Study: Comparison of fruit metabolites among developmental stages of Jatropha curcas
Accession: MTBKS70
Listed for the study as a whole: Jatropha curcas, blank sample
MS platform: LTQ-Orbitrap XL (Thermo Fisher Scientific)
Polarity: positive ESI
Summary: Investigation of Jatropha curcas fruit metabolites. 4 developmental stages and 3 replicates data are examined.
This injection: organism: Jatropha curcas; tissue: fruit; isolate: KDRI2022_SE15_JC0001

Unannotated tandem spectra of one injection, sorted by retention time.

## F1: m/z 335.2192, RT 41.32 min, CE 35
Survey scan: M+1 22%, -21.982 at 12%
[147.175] 15 | [149.041] 13 | [151.122] 15 | [173.023] 18 | [187.222] 15 | [207.200] 40 | [243.242] 59 | [261.216] 43 |
[291.255] 12 | [299.231] 21 | [315.279] 26 | [316.148] 35 | [317.165] 100 | [318.320] 15

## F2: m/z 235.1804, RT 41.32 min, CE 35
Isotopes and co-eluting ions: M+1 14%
[86.029] 100 | [87.102] 6 | [166.130] 8

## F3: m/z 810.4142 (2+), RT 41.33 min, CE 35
[666.495] 15 | [679.792] 19 | [680.479] 48 | [722.725] 14 | [736.696] 100 | [737.395] 24 | [788.355] 10 | [789.054] 8 |
[801.703] 23 | [802.479] 43 | [1066.396] 8 | [1164.479] 14 | [1165.448] 19 | [1222.538] 8

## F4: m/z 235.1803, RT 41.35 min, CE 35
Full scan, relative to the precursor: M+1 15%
[86.078] 100 | [87.063] 5 | [166.108] 7

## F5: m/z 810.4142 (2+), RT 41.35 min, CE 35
[666.072] 21 | [679.798] 57 | [680.520] 53 | [722.562] 21 | [736.300] 100 | [737.040] 100 | [738.106] 14 | [788.086] 35 |
[801.784] 46 | [802.504] 12 | [1065.435] 16 | [1164.479] 35 | [1165.483] 21 | [1221.412] 14

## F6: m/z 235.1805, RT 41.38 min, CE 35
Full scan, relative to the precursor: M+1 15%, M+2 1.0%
[86.062] 100 | [87.059] 6 | [166.068] 8

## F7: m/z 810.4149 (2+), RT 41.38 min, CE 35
[665.815] 8 | [680.067] 52 | [681.025] 12 | [722.689] 14 | [736.568] 100 | [737.547] 25 | [788.110] 17 | [794.157] 6 |
[801.781] 30 | [802.504] 8 | [1065.391] 8 | [1164.428] 19 | [1165.476] 14 | [1221.475] 7

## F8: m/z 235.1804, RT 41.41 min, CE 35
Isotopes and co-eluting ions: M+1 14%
[86.071] 100 | [87.118] 6 | [166.062] 7

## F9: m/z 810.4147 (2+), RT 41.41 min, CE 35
[666.156] 18 | [679.804] 34 | [680.559] 55 | [722.736] 19 | [736.360] 61 | [737.011] 100 | [788.378] 23 | [801.856] 54 |
[802.464] 32 | [1065.431] 11 | [1164.456] 24 | [1165.518] 19 | [1221.480] 9 | [1222.506] 8

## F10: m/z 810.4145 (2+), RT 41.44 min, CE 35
[666.101] 21 | [679.835] 50 | [680.583] 52 | [723.125] 14 | [736.305] 100 | [736.920] 89 | [737.571] 32 | [787.909] 16 |
[788.602] 20 | [801.761] 42 | [802.512] 16 | [1065.428] 14 | [1164.444] 34 | [1165.498] 21

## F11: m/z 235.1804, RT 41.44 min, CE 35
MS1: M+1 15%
[86.058] 100 | [87.026] 45 | [150.986] 8 | [166.052] 69 | [221.239] 2

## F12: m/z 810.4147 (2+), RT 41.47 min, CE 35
[666.092] 23 | [679.835] 43 | [680.490] 51 | [723.133] 12 | [736.318] 96 | [737.155] 100 | [787.807] 15 | [788.757] 18 |
[793.543] 11 | [801.847] 48 | [802.540] 13 | [1164.452] 30 | [1165.522] 20 | [1221.470] 11

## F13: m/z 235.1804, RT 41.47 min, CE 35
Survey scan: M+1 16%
[86.067] 100 | [87.025] 6 | [166.049] 7

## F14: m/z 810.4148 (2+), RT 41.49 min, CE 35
[665.804] 7 | [666.518] 8 | [679.791] 26 | [680.500] 32 | [722.394] 8 | [723.010] 8 | [736.571] 100 | [737.593] 23 |
[788.064] 16 | [802.067] 13 | [1065.470] 11 | [1164.413] 18 | [1165.512] 13 | [1221.492] 7

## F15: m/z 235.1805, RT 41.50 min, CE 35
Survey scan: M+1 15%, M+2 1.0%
[86.041] 100 | [87.129] 6 | [166.101] 7

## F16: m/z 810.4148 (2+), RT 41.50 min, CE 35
[666.164] 20 | [679.840] 35 | [680.561] 52 | [723.163] 14 | [736.360] 51 | [737.030] 100 | [788.529] 21 | [801.825] 45 |
[802.513] 37 | [1065.478] 10 | [1164.537] 24 | [1165.500] 20 | [1221.622] 11 | [1222.537] 10

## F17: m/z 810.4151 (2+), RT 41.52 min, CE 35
[666.082] 14 | [679.791] 31 | [680.648] 34 | [722.666] 13 | [736.543] 100 | [737.500] 22 | [787.816] 6 | [788.493] 9 |
[793.623] 5 | [801.933] 18 | [1065.435] 6 | [1164.388] 18 | [1165.474] 12 | [1221.493] 8

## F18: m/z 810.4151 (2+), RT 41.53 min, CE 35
[666.519] 10 | [679.891] 48 | [680.575] 43 | [722.578] 23 | [736.355] 93 | [737.156] 100 | [787.825] 11 | [788.521] 19 |
[801.788] 41 | [802.542] 11 | [1065.488] 13 | [1164.494] 27 | [1165.538] 18 | [1221.500] 11

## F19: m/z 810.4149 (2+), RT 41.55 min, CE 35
[666.130] 14 | [680.092] 52 | [681.058] 10 | [722.376] 8 | [723.090] 9 | [736.631] 100 | [737.635] 16 | [788.163] 15 |
[793.242] 6 | [801.750] 13 | [1065.465] 7 | [1164.521] 15 | [1165.490] 12 | [1221.534] 7

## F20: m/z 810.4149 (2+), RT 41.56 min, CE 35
[666.048] 19 | [680.119] 72 | [680.977] 16 | [722.786] 13 | [736.325] 47 | [737.103] 100 | [788.207] 18 | [801.776] 41 |
[802.486] 42 | [1065.438] 11 | [1066.442] 8 | [1164.449] 21 | [1165.462] 23 | [1222.472] 9

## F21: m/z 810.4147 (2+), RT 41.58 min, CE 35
[665.958] 10 | [666.562] 6 | [679.863] 34 | [680.538] 27 | [722.646] 13 | [736.565] 100 | [737.508] 20 | [788.046] 18 |
[801.867] 16 | [1065.416] 9 | [1164.375] 21 | [1165.432] 13 | [1221.539] 9 | [1222.554] 6

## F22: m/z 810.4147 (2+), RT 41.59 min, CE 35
[666.402] 12 | [679.863] 18 | [680.490] 42 | [722.723] 10 | [736.745] 100 | [737.528] 21 | [788.281] 12 | [802.324] 55 |
[1065.439] 7 | [1066.444] 6 | [1164.399] 10 | [1165.435] 17 | [1166.483] 5 | [1222.475] 9

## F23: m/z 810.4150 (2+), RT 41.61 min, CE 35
[666.503] 9 | [680.055] 45 | [681.023] 9 | [722.640] 15 | [736.564] 100 | [737.594] 15 | [788.110] 14 | [793.665] 5 |
[801.904] 18 | [1065.383] 7 | [1066.447] 6 | [1164.489] 20 | [1165.511] 11 | [1221.458] 8

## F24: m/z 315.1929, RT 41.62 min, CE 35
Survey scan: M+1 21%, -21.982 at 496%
[179.190] 11 | [203.764] 11 | [245.940] 8 | [248.125] 14 | [259.275] 8 | [272.072] 21 | [273.139] 11 | [279.328] 7 |
[283.312] 7 | [285.980] 49 | [295.351] 26 | [296.128] 100 | [297.144] 86 | [298.210] 12

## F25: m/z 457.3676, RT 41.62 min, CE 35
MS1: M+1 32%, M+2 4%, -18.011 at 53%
[173.222] 3 | [189.149] 3 | [191.123] 6 | [201.124] 2 | [205.249] 7 | [217.226] 9 | [235.100] 15 | [241.219] 3 |
[243.192] 2 | [281.286] 2 | [285.195] 5 | [403.281] 9 | [421.325] 38 | [439.227] 100

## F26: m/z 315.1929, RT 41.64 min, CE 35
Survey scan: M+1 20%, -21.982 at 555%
[212.963] 9 | [248.150] 23 | [261.283] 10 | [269.223] 10 | [272.092] 19 | [279.032] 9 | [286.024] 55 | [286.862] 16 |
[288.173] 13 | [294.797] 23 | [296.102] 100 | [297.147] 94 | [298.084] 15 | [302.087] 11

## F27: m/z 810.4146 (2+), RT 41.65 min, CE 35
[666.512] 15 | [680.069] 83 | [681.066] 16 | [722.338] 13 | [723.078] 13 | [736.374] 100 | [737.125] 86 | [787.823] 16 |
[788.586] 17 | [801.802] 21 | [1065.370] 13 | [1164.484] 32 | [1165.438] 19 | [1221.582] 12

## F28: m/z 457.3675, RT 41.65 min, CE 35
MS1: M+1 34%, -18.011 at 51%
[159.174] 2 | [163.174] 2 | [173.181] 3 | [175.128] 2 | [189.172] 2 | [191.170] 8 | [205.236] 7 | [209.150] 3 |
[217.183] 11 | [235.162] 13 | [285.258] 5 | [403.436] 9 | [421.381] 37 | [439.310] 100

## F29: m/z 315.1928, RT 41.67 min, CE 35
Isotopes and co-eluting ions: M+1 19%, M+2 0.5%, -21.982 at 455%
[179.066] 9 | [205.965] 13 | [248.095] 10 | [255.111] 9 | [272.142] 15 | [273.183] 12 | [274.229] 6 | [278.184] 8 |
[285.922] 25 | [287.120] 6 | [296.279] 100 | [297.188] 80 | [298.097] 19 | [301.878] 8

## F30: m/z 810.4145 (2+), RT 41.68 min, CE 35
[666.075] 13 | [679.783] 27 | [680.590] 33 | [722.598] 13 | [736.552] 100 | [737.510] 22 | [788.125] 14 | [793.296] 6 |
[801.769] 16 | [1065.428] 7 | [1164.473] 21 | [1165.506] 14 | [1221.482] 7 | [1222.573] 6

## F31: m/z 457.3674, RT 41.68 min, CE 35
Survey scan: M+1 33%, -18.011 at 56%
[173.197] 4 | [189.110] 3 | [191.220] 7 | [203.187] 2 | [205.215] 7 | [209.155] 2 | [217.231] 10 | [235.156] 15 |
[241.278] 3 | [285.244] 5 | [403.369] 9 | [421.349] 40 | [439.286] 100

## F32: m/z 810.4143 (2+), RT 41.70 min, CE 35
[666.165] 16 | [680.027] 48 | [681.027] 11 | [722.431] 7 | [723.050] 8 | [736.616] 100 | [737.618] 15 | [787.873] 9 |
[788.482] 7 | [801.974] 14 | [1065.480] 9 | [1164.476] 17 | [1165.437] 12 | [1221.477] 8

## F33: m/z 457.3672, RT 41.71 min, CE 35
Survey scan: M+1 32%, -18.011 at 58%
[191.117] 5 | [201.215] 3 | [205.155] 6 | [217.143] 7 | [235.113] 9 | [241.189] 2 | [265.181] 2 | [285.267] 3 |
[291.307] 4 | [403.318] 12 | [421.273] 42 | [422.354] 3 | [439.244] 100 | [440.347] 8

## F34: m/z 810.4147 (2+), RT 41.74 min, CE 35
[665.856] 13 | [666.523] 17 | [679.843] 44 | [680.586] 55 | [722.308] 13 | [723.117] 14 | [736.331] 100 | [737.084] 94 |
[787.860] 16 | [788.522] 15 | [802.003] 17 | [1065.503] 14 | [1164.498] 33 | [1165.583] 24

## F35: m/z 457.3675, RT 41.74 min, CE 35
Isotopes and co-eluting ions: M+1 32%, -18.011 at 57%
[163.182] 2 | [191.125] 5 | [217.230] 7 | [235.081] 11 | [241.261] 2 | [265.214] 3 | [285.303] 3 | [291.272] 3 |
[292.272] 3 | [403.368] 12 | [421.275] 46 | [422.332] 4 | [439.283] 100 | [440.324] 8

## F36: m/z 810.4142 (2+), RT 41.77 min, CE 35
[665.828] 8 | [666.547] 7 | [679.767] 27 | [680.527] 30 | [722.593] 12 | [736.571] 100 | [737.530] 22 | [788.076] 14 |
[801.913] 16 | [1065.504] 8 | [1164.478] 16 | [1165.451] 13 | [1221.451] 7 | [1222.532] 6

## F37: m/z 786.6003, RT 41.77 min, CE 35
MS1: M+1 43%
[403.418] 38 | [468.451] 39 | [502.379] 100 | [506.355] 39 | [514.289] 62 | [524.414] 83 | [525.258] 33 | [554.522] 37 |
[630.152] 30 | [673.619] 34 | [688.131] 54 | [741.400] 24 | [765.643] 26 | [767.013] 67

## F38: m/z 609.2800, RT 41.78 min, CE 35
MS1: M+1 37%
[195.080] 17 | [236.159] 6 | [365.241] 8 | [366.281] 13 | [368.191] 8 | [369.222] 10 | [397.222] 56 | [398.256] 100 |
[436.152] 8 | [437.292] 12 | [448.232] 62 | [449.221] 96 | [577.406] 8 | [578.243] 33

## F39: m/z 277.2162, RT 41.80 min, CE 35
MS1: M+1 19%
[93.127] 23 | [107.134] 20 | [121.135] 42 | [135.080] 99 | [147.184] 16 | [149.098] 100 | [161.194] 16 | [163.125] 47 |
[175.200] 15 | [195.175] 20 | [221.190] 24 | [235.156] 25 | [241.197] 40 | [259.218] 50

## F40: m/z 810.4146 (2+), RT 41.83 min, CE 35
[665.849] 14 | [666.698] 14 | [680.041] 81 | [681.133] 18 | [722.400] 15 | [736.363] 92 | [737.086] 100 | [787.891] 14 |
[788.542] 12 | [801.864] 24 | [1065.446] 14 | [1164.392] 29 | [1165.457] 17 | [1221.497] 13

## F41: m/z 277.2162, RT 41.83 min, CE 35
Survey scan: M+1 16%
[93.085] 22 | [107.135] 23 | [121.105] 39 | [135.065] 94 | [147.194] 19 | [149.123] 100 | [161.197] 16 | [163.124] 41 |
[195.057] 21 | [207.205] 19 | [221.176] 26 | [235.254] 19 | [241.173] 39 | [259.190] 50

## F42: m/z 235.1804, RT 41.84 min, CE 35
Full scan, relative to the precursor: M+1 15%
[86.076] 100 | [87.037] 46 | [151.036] 7 | [166.075] 65 | [221.080] 2

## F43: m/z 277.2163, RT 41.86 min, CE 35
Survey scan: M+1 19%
[92.981] 20 | [121.157] 42 | [135.107] 87 | [147.092] 16 | [149.121] 100 | [163.148] 43 | [175.142] 14 | [181.072] 15 |
[195.215] 21 | [207.135] 17 | [221.143] 25 | [235.134] 21 | [241.181] 36 | [259.254] 48

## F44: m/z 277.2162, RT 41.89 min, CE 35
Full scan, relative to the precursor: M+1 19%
[93.080] 17 | [121.058] 39 | [135.100] 90 | [147.181] 17 | [149.095] 100 | [161.115] 19 | [163.146] 37 | [181.053] 15 |
[195.126] 18 | [207.101] 19 | [221.128] 21 | [235.120] 25 | [241.128] 37 | [259.182] 49

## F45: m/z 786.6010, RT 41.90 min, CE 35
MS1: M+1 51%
[502.262] 100 | [506.393] 49 | [513.262] 37 | [524.316] 80 | [525.455] 32 | [553.724] 59 | [603.318] 26 | [655.490] 27 |
[672.512] 28 | [725.004] 33 | [727.126] 27 | [767.393] 74 | [768.432] 30 | [769.280] 29

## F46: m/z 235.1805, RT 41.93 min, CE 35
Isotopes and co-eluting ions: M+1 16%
[86.047] 100 | [87.115] 6 | [166.115] 6

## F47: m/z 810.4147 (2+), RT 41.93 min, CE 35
[666.524] 14 | [679.743] 18 | [680.495] 59 | [722.765] 16 | [736.716] 100 | [737.480] 29 | [788.287] 16 | [802.099] 64 |
[803.008] 8 | [1065.445] 8 | [1066.365] 9 | [1164.479] 18 | [1165.456] 20 | [1221.686] 8

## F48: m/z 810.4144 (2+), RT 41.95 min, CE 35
[666.066] 21 | [680.046] 86 | [681.024] 16 | [722.958] 15 | [736.312] 89 | [737.034] 100 | [787.863] 16 | [788.572] 14 |
[793.684] 8 | [801.772] 24 | [1065.465] 13 | [1164.452] 29 | [1165.451] 20 | [1221.507] 12

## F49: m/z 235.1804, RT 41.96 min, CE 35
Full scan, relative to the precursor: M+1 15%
[86.049] 100 | [87.059] 51 | [150.994] 8 | [166.051] 65 | [221.171] 2

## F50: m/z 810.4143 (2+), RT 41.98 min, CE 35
[665.856] 14 | [666.656] 13 | [680.072] 76 | [681.041] 15 | [722.626] 20 | [736.328] 89 | [736.976] 100 | [738.005] 10 |
[787.996] 17 | [801.741] 22 | [1065.450] 11 | [1164.449] 32 | [1165.533] 16 | [1221.497] 13

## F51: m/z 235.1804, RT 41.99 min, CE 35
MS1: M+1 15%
[86.041] 100 | [87.073] 5 | [166.097] 6

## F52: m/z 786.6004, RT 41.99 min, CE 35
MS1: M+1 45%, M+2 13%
[498.610] 16 | [502.458] 100 | [504.293] 13 | [505.067] 13 | [506.458] 79 | [520.342] 18 | [524.215] 93 | [548.378] 18 |
[553.962] 23 | [644.710] 16 | [715.542] 17 | [727.679] 29 | [737.219] 24 | [743.721] 14

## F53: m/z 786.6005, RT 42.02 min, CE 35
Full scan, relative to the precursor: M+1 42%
[502.331] 100 | [506.429] 48 | [513.364] 27 | [524.376] 94 | [553.732] 41 | [672.870] 30 | [725.386] 40 | [740.760] 26 |
[749.255] 21 | [761.659] 27 | [766.215] 22 | [767.515] 53 | [768.605] 51 | [769.674] 24

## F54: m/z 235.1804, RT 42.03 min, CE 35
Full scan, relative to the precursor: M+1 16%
[86.072] 100 | [87.092] 53 | [151.039] 9 | [166.032] 70

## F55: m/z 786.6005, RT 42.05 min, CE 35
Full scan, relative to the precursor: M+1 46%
[323.354] 31 | [502.448] 91 | [503.201] 50 | [506.441] 35 | [524.390] 55 | [553.613] 56 | [554.500] 43 | [559.801] 63 |
[688.439] 39 | [709.521] 31 | [759.378] 81 | [767.034] 100 | [768.687] 69 | [769.665] 43

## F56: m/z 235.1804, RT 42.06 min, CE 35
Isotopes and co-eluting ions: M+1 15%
[86.061] 100 | [87.079] 55 | [151.132] 11 | [166.082] 83 | [221.154] 3

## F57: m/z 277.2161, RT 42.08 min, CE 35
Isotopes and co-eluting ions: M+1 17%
[93.083] 22 | [107.065] 27 | [121.087] 46 | [135.106] 100 | [149.146] 98 | [161.151] 24 | [163.092] 53 | [195.111] 24 |
[207.158] 20 | [221.163] 32 | [231.220] 19 | [235.168] 25 | [241.189] 50 | [259.135] 69

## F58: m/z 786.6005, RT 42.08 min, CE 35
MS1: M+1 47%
[403.312] 39 | [502.311] 60 | [506.423] 41 | [524.376] 75 | [553.577] 100 | [609.311] 47 | [629.692] 40 | [657.020] 43 |
[724.933] 51 | [731.351] 59 | [733.217] 55 | [761.390] 49 | [768.292] 73 | [769.265] 44

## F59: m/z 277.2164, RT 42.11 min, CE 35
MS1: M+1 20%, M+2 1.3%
[93.016] 21 | [107.065] 22 | [121.118] 50 | [135.122] 94 | [149.082] 100 | [161.159] 21 | [163.123] 42 | [195.116] 24 |
[207.078] 19 | [221.131] 25 | [231.073] 18 | [235.153] 23 | [241.143] 43 | [259.144] 57

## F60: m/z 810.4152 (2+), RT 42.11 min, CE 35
[666.111] 14 | [680.106] 53 | [681.097] 12 | [723.079] 9 | [736.601] 100 | [737.409] 18 | [787.922] 11 | [788.564] 11 |
[801.807] 24 | [802.527] 8 | [1065.401] 9 | [1164.449] 20 | [1165.441] 12 | [1221.519] 8

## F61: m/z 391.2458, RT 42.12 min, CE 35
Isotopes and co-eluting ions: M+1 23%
[149.091] 100 | [167.005] 16 | [195.153] 3 | [278.836] 33 | [299.206] 2 | [309.260] 5 | [317.280] 87 | [342.339] 6 |
[350.000] 4 | [373.314] 23

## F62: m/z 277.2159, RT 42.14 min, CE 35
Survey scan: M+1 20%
[92.985] 23 | [107.070] 22 | [121.037] 49 | [135.083] 98 | [149.095] 100 | [161.174] 16 | [163.051] 52 | [177.016] 18 |
[195.171] 18 | [221.149] 28 | [231.112] 19 | [235.109] 27 | [241.174] 48 | [259.149] 57

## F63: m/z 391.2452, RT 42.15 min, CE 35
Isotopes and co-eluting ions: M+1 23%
[148.983] 100 | [166.913] 19 | [195.079] 5 | [260.104] 10 | [260.780] 6 | [279.006] 28 | [317.225] 51 | [318.327] 7 |
[341.219] 7 | [349.925] 5 | [369.934] 7 | [372.209] 5 | [373.207] 17 | [374.337] 5

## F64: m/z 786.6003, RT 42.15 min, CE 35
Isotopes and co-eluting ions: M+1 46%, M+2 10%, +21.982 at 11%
[394.317] 32 | [438.803] 23 | [447.176] 10 | [502.215] 100 | [506.428] 63 | [520.442] 19 | [524.345] 74 | [532.044] 18 |
[603.512] 34 | [648.315] 15 | [700.567] 10 | [707.575] 15 | [767.957] 40 | [777.552] 14

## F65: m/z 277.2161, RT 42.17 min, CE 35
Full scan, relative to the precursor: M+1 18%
[93.090] 20 | [107.122] 23 | [121.088] 49 | [135.076] 98 | [149.122] 100 | [161.109] 19 | [163.087] 46 | [195.079] 25 |
[207.168] 17 | [221.185] 28 | [231.146] 18 | [235.184] 24 | [241.185] 42 | [259.230] 54

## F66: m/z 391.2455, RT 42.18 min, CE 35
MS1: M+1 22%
[148.999] 100 | [167.018] 25 | [195.158] 5 | [259.810] 7 | [278.731] 40 | [310.138] 5 | [317.237] 45 | [318.260] 10 |
[341.254] 10 | [348.882] 10 | [350.092] 6 | [370.425] 5 | [371.835] 6 | [373.248] 27

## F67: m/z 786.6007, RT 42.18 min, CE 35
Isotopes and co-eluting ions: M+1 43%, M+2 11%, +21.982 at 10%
[234.091] 22 | [403.146] 22 | [502.307] 50 | [506.258] 39 | [520.668] 9 | [524.323] 100 | [543.402] 21 | [612.586] 9 |
[645.090] 22 | [674.217] 9 | [750.418] 10 | [768.443] 29 | [769.302] 14 | [777.511] 16

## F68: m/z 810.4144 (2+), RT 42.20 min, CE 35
[665.814] 10 | [666.561] 9 | [679.818] 28 | [680.572] 32 | [722.596] 11 | [736.553] 100 | [737.516] 23 | [788.071] 14 |
[801.844] 15 | [1065.462] 8 | [1164.415] 20 | [1165.436] 13 | [1221.513] 7 | [1222.537] 6

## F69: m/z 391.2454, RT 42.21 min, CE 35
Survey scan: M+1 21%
[148.986] 100 | [167.070] 18 | [260.108] 10 | [260.782] 5 | [278.969] 34 | [309.175] 5 | [310.063] 3 | [317.228] 31 |
[318.211] 7 | [341.258] 11 | [370.344] 7 | [372.255] 5 | [373.313] 12 | [374.295] 3

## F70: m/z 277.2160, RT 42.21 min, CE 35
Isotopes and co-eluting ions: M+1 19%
[93.111] 21 | [121.052] 48 | [135.088] 94 | [147.195] 18 | [149.078] 100 | [161.162] 19 | [163.076] 48 | [195.167] 19 |
[207.222] 16 | [221.214] 30 | [231.162] 17 | [235.148] 21 | [241.218] 39 | [259.193] 54

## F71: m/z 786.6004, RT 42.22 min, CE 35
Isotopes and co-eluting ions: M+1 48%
[403.423] 19 | [500.598] 17 | [502.417] 100 | [506.384] 97 | [520.424] 16 | [524.227] 31 | [548.044] 18 | [553.561] 15 |
[603.329] 33 | [640.200] 14 | [704.739] 13 | [727.391] 17 | [742.291] 25 | [743.437] 15

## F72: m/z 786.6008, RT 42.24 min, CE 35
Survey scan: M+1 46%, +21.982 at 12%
[461.344] 35 | [502.350] 100 | [524.466] 85 | [557.975] 44 | [559.483] 52 | [603.419] 42 | [623.067] 54 | [643.122] 31 |
[672.231] 45 | [673.531] 48 | [694.850] 43 | [767.236] 90 | [768.523] 43 | [774.586] 45

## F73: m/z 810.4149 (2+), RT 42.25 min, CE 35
[666.556] 7 | [680.129] 49 | [681.160] 10 | [722.608] 13 | [736.610] 100 | [737.568] 19 | [787.845] 11 | [788.616] 11 |
[801.734] 24 | [802.467] 8 | [1065.437] 7 | [1164.523] 20 | [1165.508] 10 | [1221.532] 7

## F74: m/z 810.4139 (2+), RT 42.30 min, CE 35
[666.163] 22 | [679.883] 46 | [680.578] 40 | [722.623] 21 | [736.336] 100 | [737.121] 89 | [787.784] 14 | [788.555] 12 |
[802.024] 16 | [1065.446] 13 | [1164.418] 31 | [1165.552] 19 | [1221.505] 15 | [1222.501] 9

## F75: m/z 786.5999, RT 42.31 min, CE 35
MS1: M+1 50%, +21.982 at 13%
[465.195] 51 | [502.534] 65 | [506.289] 35 | [524.329] 98 | [553.820] 100 | [555.346] 46 | [643.321] 46 | [672.913] 55 |
[674.018] 33 | [726.587] 56 | [742.798] 41 | [766.445] 63 | [767.485] 46 | [776.911] 33

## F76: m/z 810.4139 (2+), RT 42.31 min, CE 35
[665.810] 7 | [666.525] 14 | [680.324] 62 | [722.736] 14 | [736.103] 8 | [736.713] 100 | [737.539] 22 | [788.185] 14 |
[802.093] 65 | [1065.394] 8 | [1164.451] 18 | [1165.449] 19 | [1221.485] 8 | [1222.519] 9

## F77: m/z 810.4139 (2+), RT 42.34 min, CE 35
[666.082] 12 | [679.783] 25 | [680.529] 27 | [722.549] 10 | [736.605] 100 | [737.540] 18 | [787.810] 6 | [788.481] 12 |
[801.944] 27 | [1065.388] 7 | [1164.427] 15 | [1165.496] 12 | [1221.444] 7 | [1222.463] 5

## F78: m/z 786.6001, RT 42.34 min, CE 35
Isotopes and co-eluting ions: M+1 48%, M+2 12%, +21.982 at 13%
[313.315] 26 | [484.703] 33 | [502.522] 100 | [506.495] 57 | [513.598] 23 | [520.531] 44 | [524.397] 97 | [558.648] 36 |
[603.334] 44 | [645.394] 27 | [687.654] 26 | [726.436] 38 | [769.022] 21 | [777.223] 39

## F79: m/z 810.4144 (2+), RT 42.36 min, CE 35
[665.840] 14 | [666.446] 9 | [679.841] 50 | [680.664] 50 | [722.618] 22 | [736.385] 100 | [737.143] 93 | [788.086] 25 |
[793.643] 11 | [801.854] 24 | [1065.430] 13 | [1164.414] 32 | [1165.516] 20 | [1221.507] 12

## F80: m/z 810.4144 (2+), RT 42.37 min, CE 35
[665.883] 12 | [666.633] 11 | [679.910] 47 | [680.669] 48 | [722.641] 19 | [736.353] 95 | [737.179] 100 | [787.864] 13 |
[788.719] 19 | [801.806] 39 | [1065.435] 12 | [1164.476] 33 | [1165.474] 20 | [1221.567] 13

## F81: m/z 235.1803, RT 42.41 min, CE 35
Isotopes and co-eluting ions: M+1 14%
[86.067] 100 | [87.104] 54 | [151.069] 9 | [166.106] 75

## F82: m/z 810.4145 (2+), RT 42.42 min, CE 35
[666.024] 20 | [680.036] 85 | [681.058] 17 | [722.675] 24 | [736.372] 100 | [737.060] 92 | [737.918] 10 | [787.878] 17 |
[788.527] 12 | [801.757] 23 | [1065.422] 13 | [1164.456] 30 | [1165.505] 20 | [1221.483] 14

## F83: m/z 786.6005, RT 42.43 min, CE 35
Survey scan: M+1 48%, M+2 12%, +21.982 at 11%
[502.479] 86 | [506.419] 52 | [524.525] 80 | [525.469] 38 | [548.765] 42 | [553.654] 100 | [672.234] 34 | [673.632] 45 |
[725.337] 58 | [766.530] 92 | [767.473] 70 | [768.267] 41 | [769.100] 56 | [777.529] 28

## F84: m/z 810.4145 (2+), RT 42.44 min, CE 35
[666.483] 14 | [680.148] 60 | [681.003] 16 | [722.741] 16 | [736.705] 100 | [737.474] 26 | [788.234] 16 | [801.820] 30 |
[802.480] 41 | [1065.458] 8 | [1164.497] 20 | [1165.492] 18 | [1221.629] 8 | [1222.568] 9

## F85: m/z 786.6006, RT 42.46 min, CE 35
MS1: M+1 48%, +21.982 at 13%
[303.252] 27 | [502.314] 100 | [506.409] 44 | [524.350] 99 | [554.909] 30 | [559.446] 40 | [634.537] 27 | [673.468] 45 |
[725.382] 26 | [739.271] 39 | [742.435] 26 | [762.248] 31 | [767.308] 93 | [768.743] 59

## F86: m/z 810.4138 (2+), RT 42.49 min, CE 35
[666.124] 22 | [680.082] 73 | [681.066] 18 | [722.566] 20 | [736.388] 91 | [737.129] 100 | [788.092] 27 | [789.138] 10 |
[793.069] 9 | [801.954] 53 | [1065.429] 13 | [1164.462] 31 | [1165.447] 17 | [1221.532] 12

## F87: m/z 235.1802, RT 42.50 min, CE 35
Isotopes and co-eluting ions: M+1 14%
[86.062] 100 | [87.062] 44 | [151.073] 7 | [166.078] 63

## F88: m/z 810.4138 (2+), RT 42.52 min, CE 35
[666.135] 28 | [679.823] 49 | [680.499] 51 | [722.332] 11 | [723.131] 14 | [736.340] 96 | [737.115] 100 | [787.846] 16 |
[788.570] 15 | [801.741] 18 | [1065.486] 15 | [1164.431] 29 | [1165.568] 21 | [1221.665] 14

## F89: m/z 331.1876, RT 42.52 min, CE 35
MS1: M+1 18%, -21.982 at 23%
[233.131] 4 | [313.178] 100 | [314.217] 14

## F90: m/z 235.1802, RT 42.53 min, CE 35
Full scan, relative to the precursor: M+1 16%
[86.063] 100 | [87.063] 6 | [166.105] 8

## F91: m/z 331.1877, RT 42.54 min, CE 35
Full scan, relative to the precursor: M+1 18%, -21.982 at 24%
[233.098] 2 | [313.190] 100 | [314.281] 16
